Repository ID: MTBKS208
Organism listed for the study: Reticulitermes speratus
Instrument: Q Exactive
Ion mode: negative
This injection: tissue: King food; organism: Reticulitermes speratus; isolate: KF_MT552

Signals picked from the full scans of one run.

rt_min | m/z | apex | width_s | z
39.96 | 297.1347 | 9.1e3 | 63 | -
40.06 | 337.2053 | 8.9e3 | 28 | -
40.12 | 283.1554 | 9.4e3 | 22 | -
40.12 | 319.8882 | 9.3e3 | 25 | -
40.15 | 303.1088 | 8.9e3 | 105 | -
40.21 | 341.1964 | 1.0e4 | 196 | -
40.21 | 397.2265 | 9.0e3 | 82 | -
40.21 | 387.1668 | 8.8e3 | 96 | -
40.27 | 433.2086 | 8.9e3 | 16 | -
40.42 | 335.8915 | 2.6e4 | 330 | -
40.42 | 371.1716 | 9.0e3 | 73 | -
40.49 | 518.2371 | 9.3e3 | 29 | -
40.52 | 313.2388 | 1.4e4 | 49 | -
40.52 | 401.1824 | 1.1e4 | 76 | -
40.52 | 297.0979 | 9.6e3 | 25 | -
40.54 | 357.1559 | 9.9e3 | 79 | -
40.54 | 420.9868 | 9.1e3 | 47 | -
40.91 | 420.8418 | 9.3e3 | 14 | -
41.00 | 551.5059 | 1.2e4 | 8 | -
41.10 | 258.9831 | 9.2e3 | 34 | -
41.16 | 475.9871 | 1.4e4 | 15 | -
41.16 | 285.1709 | 9.0e3 | 115 | -
41.28 | 437.9906 | 1.0e4 | 57 | -
41.30 | 334.9563 | 9.1e3 | 35 | -
41.36 | 511.7934 | 9.0e3 | 40 | -
41.42 | 551.5058 | 9.8e3 | 8 | -
41.44 | 315.8335 | 2.4e4 | 512 | -
41.44 | 289.8852 | 1.7e4 | 7 | -
41.44 | 471.1359 | 9.0e3 | 27 | -
41.47 | 302.8989 | 9.5e3 | 47 | -
41.47 | 299.1865 | 9.1e3 | 108 | -
41.50 | 419.9856 | 5.0e4 | 688 | -
41.50 | 477.2351 | 9.5e3 | 51 | -
41.58 | 268.0072 | 1.1e4 | 40 | -
41.61 | 371.1716 | 8.8e3 | 43 | -
41.69 | 391.1981 | 9.8e3 | 110 | -
41.74 | 315.1088 | 9.4e3 | 44 | -
41.77 | 496.1581 | 3.0e4 | 38 | -
41.80 | 461.2399 | 9.1e3 | 16 | -
41.83 | 333.1559 | 1.1e4 | 71 | -
